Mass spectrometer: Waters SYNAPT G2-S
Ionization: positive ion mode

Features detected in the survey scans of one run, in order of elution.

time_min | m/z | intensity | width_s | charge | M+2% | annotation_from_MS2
0.90 | 142.086 | 1.9e3 | 20 | - | - |
0.90 | 190.118 | 1.6e3 | 17 | - | - |
0.90 | 112.039 | 1.3e3 | 12 | - | - |
0.90 | 112.050 | 1.2e3 | 28 | - | - |
0.90 | 175.023 | 9.0e2 | 15 | - | - |
0.90 | 149.023 | 8.0e2 | 76 | - | - |
0.90 | 121.039 | 7.7e2 | 25 | - | - |
0.90 | 183.076 | 5.7e2 | 28 | - | - |
0.90 | 150.018 | 5.5e2 | 12 | - | - |
0.90 | 258.097 | 4.8e2 | 15 | - | - |
0.98 | 229.154 | 7.0e4 | 31 | 1 | - |
0.98 | 367.149 | 1.4e4 | 20 | 1 | - |
0.98 | 201.956 | 3.5e3 | 15 | - | - |
0.98 | 130.050 | 3.1e3 | 25 | - | - |
0.98 | 157.013 | 2.0e3 | 20 | - | - |
0.98 | 247.107 | 1.9e3 | 20 | - | - |
0.98 | 158.093 | 1.7e3 | 20 | - | - |
0.98 | 153.040 | 1.7e3 | 15 | - | - |
0.98 | 129.018 | 1.4e3 | 15 | - | - |
0.98 | 150.055 | 1.0e3 | 20 | - | - |
0.98 | 132.987 | 7.0e2 | 20 | - | - |
0.98 | 349.138 | 5.2e2 | 16 | - | - |
0.98 | 354.131 | 4.6e2 | 15 | - | - |
1.04 | 202.118 | 1.3e4 | 16 | 1 | - |
1.04 | 146.081 | 8.0e3 | 16 | - | - |
1.04 | 262.128 | 5.2e3 | 16 | - | - |
1.04 | 139.002 | 4.4e3 | 16 | - | - |
1.04 | 235.119 | 3.3e3 | 20 | - | - |
1.04 | 215.138 | 2.5e3 | 16 | - | - |
1.04 | 199.107 | 2.0e3 | 20 | - | - |
1.04 | 231.145 | 1.8e3 | 16 | - | - |
1.04 | 389.131 | 1.2e3 | 20 | - | - |
1.04 | 181.097 | 8.7e2 | 15 | - | - |
1.04 | 158.129 | 8.5e2 | 28 | - | - |
1.04 | 230.113 | 8.3e2 | 12 | - | - |
1.04 | 220.118 | 8.0e2 | 25 | - | - |
1.04 | 168.029 | 7.3e2 | 20 | - | - |
1.04 | 230.138 | 6.6e2 | 20 | - | - |
1.04 | 227.102 | 6.6e2 | 20 | - | - |
1.04 | 194.081 | 6.5e2 | 24 | - | - |
1.04 | 325.055 | 6.3e2 | 31 | - | - |
1.10 | 160.108 | 1.9e4 | 15 | 1 | - |
1.10 | 344.058 | 8.1e3 | 15 | - | - |
1.10 | 204.134 | 7.8e3 | 15 | - | - |
1.10 | 136.076 | 5.6e3 | 15 | - | - |
1.10 | 165.054 | 4.4e3 | 15 | - | - |
1.10 | 182.081 | 3.6e3 | 15 | - | - |
1.10 | 118.086 | 2.7e3 | 48 | 1 | - |
1.10 | 123.044 | 2.7e3 | 15 | - | - |
1.10 | 119.049 | 2.4e3 | 15 | - | - |
1.10 | 100.076 | 1.9e3 | 23 | - | - |
1.10 | 101.060 | 1.8e3 | 15 | - | - |
1.10 | 360.031 | 1.7e3 | 12 | - | - |
1.10 | 147.044 | 1.5e3 | 23 | - | - |
1.10 | 276.071 | 1.3e3 | 12 | - | - |
1.10 | 127.039 | 1.3e3 | 28 | - | - |
1.10 | 212.054 | 9.3e2 | 23 | - | - |
1.10 | 248.148 | 7.3e2 | 15 | - | - |
1.10 | 229.031 | 6.4e2 | 23 | - | - |
1.10 | 327.078 | 5.6e2 | 36 | - | - |
1.10 | 227.138 | 5.0e2 | 20 | - | - |
1.17 | 247.129 | 5.5e3 | 20 | - | - |
1.17 | 262.037 | 5.0e3 | 16 | - | - |
1.17 | 216.032 | 4.7e3 | 16 | - | - |
1.17 | 290.159 | 3.8e3 | 28 | 1 | - |
1.17 | 231.083 | 3.5e3 | 20 | - | - |
1.17 | 284.019 | 3.5e3 | 13 | - | - |
1.17 | 204.063 | 1.3e3 | 12 | - | - |
1.17 | 198.074 | 1.3e3 | 16 | - | - |
1.17 | 303.070 | 1.1e3 | 16 | - | - |
1.17 | 230.101 | 8.9e2 | 16 | - | - |
1.17 | 191.036 | 8.9e2 | 20 | - | - |
1.17 | 122.027 | 7.2e2 | 24 | - | - |
1.17 | 261.144 | 4.0e2 | 24 | - | - |
1.23 | 170.092 | 8.0e3 | 21 | - | - |
1.23 | 365.173 | 2.3e3 | 12 | - | - |
1.23 | 245.160 | 1.3e3 | 16 | - | - |
1.23 | 244.153 | 1.2e3 | 12 | - | - |
1.23 | 269.109 | 7.9e2 | 20 | - | - |
1.23 | 213.123 | 7.6e2 | 24 | - | - |
1.23 | 142.122 | 4.1e2 | 36 | - | - |
1.31 | 174.124 | 4.0e4 | 24 | 1 | - |
1.31 | 241.154 | 9.6e3 | 36 | 1 | - |
1.31 | 136.039 | 8.7e3 | 16 | - | - |
1.31 | 326.086 | 4.6e3 | 13 | - | - |
1.31 | 136.062 | 1.3e3 | 16 | - | - |
1.31 | 129.055 | 1.3e3 | 13 | - | - |
1.31 | 196.097 | 1.1e3 | 16 | - | - |
1.31 | 185.042 | 7.7e2 | 21 | - | - |
1.31 | 260.057 | 7.0e2 | 24 | - | - |
1.31 | 185.091 | 6.4e2 | 28 | - | - |
1.31 | 156.138 | 6.1e2 | 16 | - | - |
1.37 | 153.066 | 4.6e4 | 16 | 1 | 1 |
1.37 | 173.078 | 7.7e3 | 16 | - | - |
1.37 | 218.081 | 1.8e3 | 15 | - | - |
1.37 | 330.059 | 1.5e3 | 16 | - | - |
1.37 | 217.016 | 1.2e3 | 20 | - | - |
1.37 | 110.060 | 1.2e3 | 16 | - | - |
1.37 | 227.125 | 1.2e3 | 48 | - | - |
1.37 | 190.016 | 1.1e3 | 28 | - | - |
1.37 | 104.071 | 1.0e3 | 16 | - | - |
1.37 | 137.060 | 9.0e2 | 16 | - | - |
1.37 | 108.044 | 6.2e2 | 16 | - | - |
1.37 | 256.025 | 5.7e2 | 20 | - | - |
1.37 | 273.058 | 4.7e2 | 31 | - | - |
1.37 | 143.002 | 4.7e2 | 44 | - | - |
1.37 | 384.187 | 4.2e2 | 16 | - | - |
1.45 | 276.144 | 1.2e4 | 12 | 1 | - |
1.45 | 168.063 | 7.6e3 | 15 | 1 | - |
1.45 | 182.067 | 6.9e3 | 12 | - | - |
1.45 | 144.066 | 4.0e3 | 15 | - | - |
1.45 | 166.050 | 3.6e3 | 15 | - | - |
1.45 | 184.060 | 3.1e3 | 15 | - | - |
1.45 | 187.058 | 1.1e3 | 31 | - | - |
1.45 | 148.040 | 1.1e3 | 15 | - | - |
1.45 | 199.059 | 6.9e2 | 39 | - | - |
1.45 | 235.169 | 4.2e2 | 44 | - | - |
1.45 | 105.034 | 4.1e2 | 43 | - | - |
1.45 | 189.052 | 4.0e2 | 31 | - | - |
1.45 | 167.031 | 3.9e2 | 28 | - | - |
1.50 | 232.063 | 1.1e4 | 16 | 1 | - |
1.50 | 152.107 | 4.1e3 | 16 | - | - |
1.50 | 257.113 | 3.9e3 | 16 | - | - |
1.50 | 239.100 | 3.6e3 | 16 | - | - |
1.50 | 343.064 | 2.3e3 | 16 | - | - |
1.50 | 147.047 | 2.2e3 | 16 | - | - |
1.50 | 121.065 | 2.1e3 | 16 | - | - |
1.50 | 112.076 | 1.3e3 | 16 | - | - |
1.50 | 142.086 | 1.2e3 | 16 | - | - |
1.50 | 201.021 | 9.7e2 | 12 | - | - |
1.50 | 195.912 | 3.8e2 | 36 | - | - |
1.56 | 218.139 | 9.6e3 | 15 | - | - |
1.56 | 203.081 | 7.8e3 | 15 | - | - |
1.56 | 260.149 | 6.8e3 | 15 | - | - |
1.56 | 175.086 | 4.4e3 | 15 | - | - |
1.56 | 407.114 | 3.4e3 | 12 | - | - |
1.56 | 139.050 | 3.0e3 | 15 | - | - |
1.56 | 145.049 | 1.9e3 | 20 | - | - |
1.56 | 205.052 | 1.8e3 | 20 | - | - |
1.56 | 126.972 | 6.8e2 | 52 | - | - |
1.56 | 142.966 | 4.7e2 | 23 | - | - |
1.64 | 154.050 | 8.8e3 | 12 | - | - |
1.64 | 183.051 | 4.6e3 | 12 | - | - |
1.64 | 125.023 | 2.7e3 | 20 | - | - |
1.69 | 262.164 | 2.0e4 | 21 | - | - |
1.69 | 167.056 | 6.6e3 | 13 | - | - |
1.69 | 227.102 | 3.5e3 | 25 | - | - |
1.69 | 249.084 | 2.0e3 | 20 | - | - |
1.69 | 124.076 | 1.6e3 | 21 | - | - |
1.69 | 180.102 | 1.6e3 | 25 | - | - |
1.69 | 150.091 | 1.3e3 | 16 | - | - |
1.69 | 153.040 | 9.5e2 | 16 | - | - |
1.69 | 141.958 | 7.3e2 | 68 | - | - |
1.77 | 367.149 | 1.1e5 | 17 | - | - | C17H23N2O7+
1.77 | 118.086 | 6.7e3 | 17 | - | - |
1.77 | 136.062 | 4.1e3 | 37 | - | - |
1.77 | 269.111 | 2.8e3 | 20 | - | - |
1.77 | 184.097 | 2.8e3 | 17 | - | - |
1.77 | 288.144 | 2.0e3 | 20 | - | - |
1.77 | 217.105 | 1.7e3 | 17 | - | - |
1.77 | 192.065 | 1.6e3 | 24 | - | - |
1.77 | 169.097 | 1.2e3 | 25 | - | - |
1.77 | 138.092 | 1.1e3 | 12 | - | - |
1.77 | 132.065 | 1.1e3 | 17 | - | - |
1.77 | 204.066 | 1.1e3 | 48 | - | - |
1.77 | 194.118 | 1.0e3 | 32 | - | - |
1.83 | 120.081 | 3.7e4 | 13 | 1 | - | C8H10N+
1.83 | 290.159 | 2.7e4 | 17 | 1 | - |
1.83 | 166.086 | 1.2e4 | 13 | 1 | - |
1.83 | 223.096 | 9.5e3 | 12 | - | - |
1.83 | 240.123 | 8.2e3 | 12 | - | - |
1.83 | 182.079 | 8.1e3 | 17 | - | - |
1.83 | 221.091 | 7.7e3 | 17 | 1 | - |
1.83 | 256.117 | 6.6e3 | 17 | - | - |
1.83 | 401.140 | 4.5e3 | 17 | - | - |
1.83 | 279.134 | 4.4e3 | 20 | - | - |
1.83 | 137.044 | 3.2e3 | 32 | - | - |
1.83 | 100.076 | 3.2e3 | 20 | - | - |
1.83 | 171.064 | 3.2e3 | 33 | - | - |
1.83 | 107.049 | 2.9e3 | 17 | - | - |
1.83 | 153.054 | 2.8e3 | 20 | - | - |
1.83 | 152.034 | 2.7e3 | 13 | - | - |
1.83 | 192.102 | 2.0e3 | 20 | - | - |
1.83 | 165.055 | 1.9e3 | 49 | - | - |
1.83 | 254.103 | 1.7e3 | 20 | - | - |
1.83 | 178.087 | 1.7e3 | 20 | - | - |
1.83 | 209.093 | 1.6e3 | 32 | - | - |
1.83 | 288.123 | 1.6e3 | 28 | - | - |
1.83 | 183.077 | 1.5e3 | 17 | - | - |
1.83 | 196.097 | 1.4e3 | 20 | - | - |
1.83 | 182.117 | 1.4e3 | 20 | - | - |
1.83 | 140.071 | 1.1e3 | 20 | - | - |
1.83 | 168.102 | 1.1e3 | 20 | - | - |
1.83 | 170.081 | 1.1e3 | 13 | - | - |
1.83 | 297.145 | 1.1e3 | 25 | - | - |
1.83 | 122.060 | 9.8e2 | 71 | - | - |
1.83 | 172.133 | 9.1e2 | 20 | - | - |
1.83 | 113.059 | 8.5e2 | 24 | - | - |
1.83 | 224.091 | 6.7e2 | 24 | - | - |
1.91 | 132.045 | 2.5e4 | 12 | - | - |
1.91 | 247.129 | 2.4e4 | 15 | - | - |
1.91 | 121.029 | 1.5e4 | 20 | - | - |
1.91 | 129.055 | 1.1e4 | 15 | - | - |
1.91 | 237.123 | 6.6e3 | 32 | - | - |
1.91 | 229.118 | 3.2e3 | 29 | - | - |
1.91 | 151.060 | 2.2e3 | 40 | - | - |
1.91 | 116.071 | 2.1e3 | 20 | - | - |
1.91 | 219.113 | 2.1e3 | 15 | - | - |
1.91 | 199.022 | 1.5e3 | 20 | - | - |
1.91 | 220.096 | 1.3e3 | 15 | - | - |
1.91 | 234.077 | 1.1e3 | 20 | - | - |
1.91 | 222.112 | 9.9e2 | 24 | - | - |
1.91 | 204.102 | 9.6e2 | 15 | - | - |
1.91 | 109.065 | 9.0e2 | 20 | - | - |
1.91 | 199.095 | 7.9e2 | 20 | - | - |
1.91 | 212.104 | 7.4e2 | 28 | - | - |
1.91 | 292.084 | 6.2e2 | 20 | - | - |
1.91 | 426.140 | 5.0e2 | 24 | - | - |
1.97 | 205.097 | 8.3e4 | 20 | - | - | Tryptophan, C11H12N2O2 [M+H]+
1.97 | 304.175 | 2.5e4 | 29 | - | - |
1.97 | 143.072 | 9.1e3 | 20 | - | - |
1.97 | 399.125 | 8.4e3 | 25 | - | - |
1.97 | 314.160 | 6.9e3 | 17 | - | - |
1.97 | 196.061 | 5.0e3 | 12 | - | - |
1.97 | 177.055 | 4.3e3 | 12 | - | - |
1.97 | 130.050 | 4.0e3 | 25 | - | - |
1.97 | 130.065 | 3.4e3 | 12 | - | - |
1.97 | 165.091 | 3.0e3 | 12 | - | - |
1.97 | 137.060 | 2.9e3 | 15 | - | - |
1.97 | 160.076 | 2.8e3 | 45 | - | - |
1.97 | 172.097 | 2.7e3 | 12 | - | - |
1.97 | 134.060 | 2.6e3 | 12 | - | - |
1.97 | 213.124 | 2.5e3 | 15 | - | - |
1.97 | 243.084 | 2.3e3 | 12 | - | - |
1.97 | 238.107 | 2.2e3 | 15 | - | - |
1.97 | 155.070 | 2.0e3 | 20 | - | - |
1.97 | 129.066 | 1.8e3 | 12 | - | - |
1.97 | 211.108 | 1.7e3 | 29 | - | - |
1.97 | 147.078 | 1.6e3 | 15 | - | - |
1.97 | 154.086 | 1.6e3 | 12 | - | - |
1.97 | 179.070 | 1.4e3 | 15 | - | - |
1.97 | 353.086 | 1.3e3 | 24 | - | - |
1.97 | 259.113 | 1.3e3 | 15 | - | - |
1.97 | 209.129 | 1.3e3 | 20 | - | - |
1.97 | 269.149 | 1.3e3 | 15 | - | - |
1.97 | 176.070 | 1.2e3 | 28 | - | - |
1.97 | 266.102 | 1.1e3 | 24 | - | - |
1.97 | 183.065 | 9.3e2 | 24 | - | - |
1.97 | 178.049 | 6.7e2 | 28 | - | - |
1.97 | 171.114 | 6.1e2 | 20 | - | - |
1.97 | 280.119 | 5.6e2 | 15 | - | - |
2.03 | 133.086 | 3.5e3 | 15 | - | - |
2.03 | 167.070 | 1.5e3 | 29 | - | - |
2.03 | 122.027 | 1.4e3 | 45 | - | - |
2.03 | 327.143 | 1.3e3 | 25 | - | - |
2.03 | 257.100 | 1.0e3 | 17 | - | - |
2.03 | 223.109 | 7.9e2 | 24 | - | - |
2.03 | 427.119 | 5.7e2 | 40 | - | - |
2.11 | 423.089 | 1.7e3 | 17 | - | - |
2.17 | 195.065 | 3.4e3 | 29 | - | - |
2.17 | 147.045 | 3.4e3 | 29 | - | - |
2.17 | 373.146 | 2.0e3 | 20 | - | - |
2.17 | 193.049 | 1.8e3 | 32 | - | - |
2.17 | 225.123 | 1.7e3 | 25 | - | - |
2.25 | 267.120 | 4.8e3 | 25 | 1 | - |
2.25 | 244.117 | 3.8e3 | 34 | - | - |
2.25 | 425.140 | 8.8e2 | 40 | - | - |
2.31 | 264.120 | 1.1e3 | 20 | - | - |
2.39 | 130.050 | 2.2e4 | 20 | - | - |
2.39 | 287.099 | 1.0e4 | 12 | - | - |
2.39 | 395.094 | 2.5e3 | 36 | - | - |
2.39 | 123.044 | 1.3e3 | 17 | - | - |
2.39 | 159.078 | 7.0e2 | 17 | - | - |
2.45 | 177.054 | 8.5e3 | 15 | 1 | - |
2.45 | 342.190 | 2.8e3 | 12 | - | - |
2.45 | 223.095 | 2.3e3 | 12 | - | - |
2.45 | 165.091 | 1.8e3 | 17 | - | - |
2.45 | 425.175 | 1.7e3 | 15 | - | - |
2.45 | 183.101 | 1.6e3 | 15 | - | - |
2.45 | 318.226 | 1.5e3 | 15 | - | - |
2.45 | 387.161 | 1.2e3 | 20 | - | - |
2.45 | 149.023 | 1.1e3 | 15 | - | - |
2.45 | 134.060 | 9.1e2 | 12 | - | - |
2.45 | 141.091 | 8.7e2 | 20 | - | - |
2.45 | 245.118 | 7.8e2 | 28 | - | - |
2.45 | 209.153 | 7.6e2 | 28 | - | - |
2.45 | 156.077 | 5.1e2 | 76 | - | - |
2.45 | 205.122 | 3.9e2 | 96 | - | - |
2.51 | 302.196 | 2.3e4 | 15 | 1 | - |
2.51 | 292.157 | 1.7e4 | 20 | - | - |
2.51 | 121.028 | 1.3e4 | 23 | - | - |
2.51 | 118.065 | 4.8e3 | 15 | - | - |
2.51 | 162.054 | 3.2e3 | 12 | - | - |
2.51 | 316.211 | 3.0e3 | 15 | - | - |
2.51 | 107.049 | 1.8e3 | 15 | - | - |
2.51 | 281.099 | 7.8e2 | 17 | - | - |
2.51 | 195.101 | 7.6e2 | 20 | - | - |
2.51 | 122.060 | 6.9e2 | 99 | - | - |
2.51 | 239.127 | 6.6e2 | 23 | - | - |
2.51 | 207.064 | 6.2e2 | 28 | - | - |
2.51 | 263.129 | 6.1e2 | 32 | - | - |
2.51 | 182.082 | 6.0e2 | 35 | - | - |
2.51 | 161.059 | 5.7e2 | 23 | - | - |
2.59 | 225.110 | 6.1e4 | 17 | - | - |
2.59 | 153.055 | 2.2e4 | 17 | - | - | C8H9O3+
2.59 | 109.065 | 1.1e4 | 17 | - | - |
2.59 | 146.060 | 5.7e3 | 17 | - | - |
2.59 | 149.096 | 5.4e3 | 17 | - | - |
2.59 | 167.107 | 4.2e3 | 17 | - | - |
2.59 | 239.089 | 4.2e3 | 23 | - | - |
2.59 | 148.076 | 3.0e3 | 32 | - | - |
2.59 | 190.086 | 2.8e3 | 17 | - | - |
2.59 | 381.116 | 2.8e3 | 17 | - | - |
2.59 | 107.086 | 2.6e3 | 17 | - | - |
2.59 | 443.190 | 2.3e3 | 23 | - | - |
2.59 | 121.102 | 2.2e3 | 17 | - | - |
2.59 | 208.096 | 1.6e3 | 17 | - | - |
2.59 | 367.136 | 1.3e3 | 23 | - | - |
2.59 | 205.085 | 1.1e3 | 40 | - | - |
2.59 | 371.130 | 1.0e3 | 23 | - | - |
2.59 | 131.086 | 1.0e3 | 20 | - | - |
2.59 | 180.102 | 9.3e2 | 28 | - | - |
2.59 | 235.132 | 8.5e2 | 23 | - | - |
2.59 | 384.130 | 7.7e2 | 20 | - | - |
2.59 | 125.059 | 7.3e2 | 20 | - | - |
2.59 | 253.143 | 5.4e2 | 52 | - | - |
2.59 | 139.112 | 4.2e2 | 23 | - | - |
2.64 | 369.151 | 1.5e4 | 17 | - | - |
2.64 | 211.143 | 9.9e3 | 28 | - | - |
2.64 | 260.185 | 9.7e3 | 17 | - | - |
2.64 | 328.211 | 7.7e3 | 21 | 1 | - |
2.64 | 135.117 | 2.0e3 | 17 | - | - |
2.64 | 170.060 | 1.5e3 | 28 | - | - |
2.64 | 241.104 | 1.3e3 | 23 | - | - |
2.64 | 193.121 | 1.0e3 | 21 | - | - |
2.64 | 157.085 | 8.2e2 | 25 | - | - |
2.64 | 237.185 | 7.9e2 | 28 | - | - |
2.64 | 387.125 | 6.8e2 | 23 | - | - |
2.64 | 346.131 | 6.3e2 | 20 | - | - |
2.64 | 103.054 | 6.0e2 | 35 | - | - |
2.72 | 330.227 | 3.6e3 | 21 | - | - |
2.72 | 411.200 | 3.2e3 | 40 | - | - |
2.72 | 225.148 | 2.8e3 | 40 | - | - |
2.72 | 191.106 | 1.8e3 | 21 | - | - |
2.72 | 207.138 | 1.2e3 | 16 | - | - |
2.72 | 423.161 | 1.2e3 | 28 | - | - |
2.72 | 238.107 | 1.1e3 | 32 | - | - |
2.72 | 401.178 | 7.7e2 | 32 | - | - |
2.72 | 201.163 | 5.3e2 | 48 | - | - |
2.72 | 121.065 | 4.8e2 | 35 | - | - |
2.72 | 235.096 | 4.4e2 | 33 | - | - |
2.72 | 211.095 | 4.0e2 | 40 | - | - |
2.78 | 235.169 | 1.6e4 | 13 | - | - |
2.78 | 130.065 | 1.1e4 | 16 | - | - |
2.78 | 374.083 | 1.1e4 | 16 | - | - |
2.78 | 429.210 | 7.8e3 | 16 | - | - | C21H33O9+
2.78 | 451.192 | 6.9e3 | 13 | - | - |
2.78 | 105.034 | 4.2e3 | 16 | - | - |
2.78 | 199.021 | 3.7e3 | 16 | - | - |
2.78 | 177.127 | 2.4e3 | 16 | - | - |
2.78 | 194.081 | 2.3e3 | 28 | - | - |
2.78 | 206.079 | 1.7e3 | 20 | - | - |
2.78 | 217.158 | 1.1e3 | 13 | - | - |
2.78 | 171.149 | 8.9e2 | 119 | - | - |
2.78 | 194.065 | 8.5e2 | 40 | - | - |
2.78 | 193.086 | 8.4e2 | 48 | - | - |
2.78 | 175.075 | 6.6e2 | 23 | - | - |
2.78 | 163.111 | 4.4e2 | 40 | - | - |
2.86 | 144.102 | 7.2e3 | 15 | 1 | - |
2.86 | 114.066 | 3.0e3 | 15 | - | - |
2.86 | 167.070 | 2.9e3 | 20 | - | - |
2.86 | 138.055 | 1.9e3 | 20 | - | - |
2.86 | 229.154 | 1.4e3 | 40 | - | - |
2.86 | 307.114 | 1.2e3 | 15 | - | - |
2.86 | 170.094 | 1.1e3 | 36 | - | - |
2.86 | 197.080 | 9.6e2 | 28 | - | - |
2.86 | 161.096 | 5.9e2 | 48 | - | - |
2.86 | 114.971 | 5.8e2 | 112 | - | - |
2.86 | 132.077 | 5.6e2 | 32 | - | - |
2.92 | 272.185 | 1.9e4 | 12 | - | - |
2.92 | 344.206 | 1.3e4 | 16 | - | - |
2.92 | 221.078 | 3.8e3 | 20 | - | - |
2.92 | 181.086 | 3.5e3 | 16 | - | - |
2.92 | 383.130 | 3.4e3 | 16 | - | - |
2.92 | 163.075 | 3.2e3 | 16 | - | - |
2.92 | 137.059 | 3.0e3 | 16 | - | - |
2.92 | 199.095 | 2.0e3 | 23 | - | - |
2.92 | 427.192 | 1.8e3 | 12 | - | - |
2.92 | 118.086 | 1.2e3 | 119 | - | - |
2.92 | 135.080 | 8.9e2 | 48 | - | - |
2.92 | 175.148 | 8.6e2 | 32 | - | - |
2.98 | 279.131 | 8.7e3 | 12 | - | - |
2.98 | 399.124 | 7.0e3 | 15 | - | - |
2.98 | 208.095 | 3.4e3 | 23 | - | - |
2.98 | 169.122 | 2.9e3 | 48 | - | - |
2.98 | 223.094 | 2.5e3 | 15 | - | - |
2.98 | 183.101 | 1.9e3 | 20 | - | - |
2.98 | 120.081 | 1.3e3 | 35 | - | - |
2.98 | 111.080 | 1.3e3 | 20 | - | - |
2.98 | 227.126 | 1.3e3 | 20 | - | - |
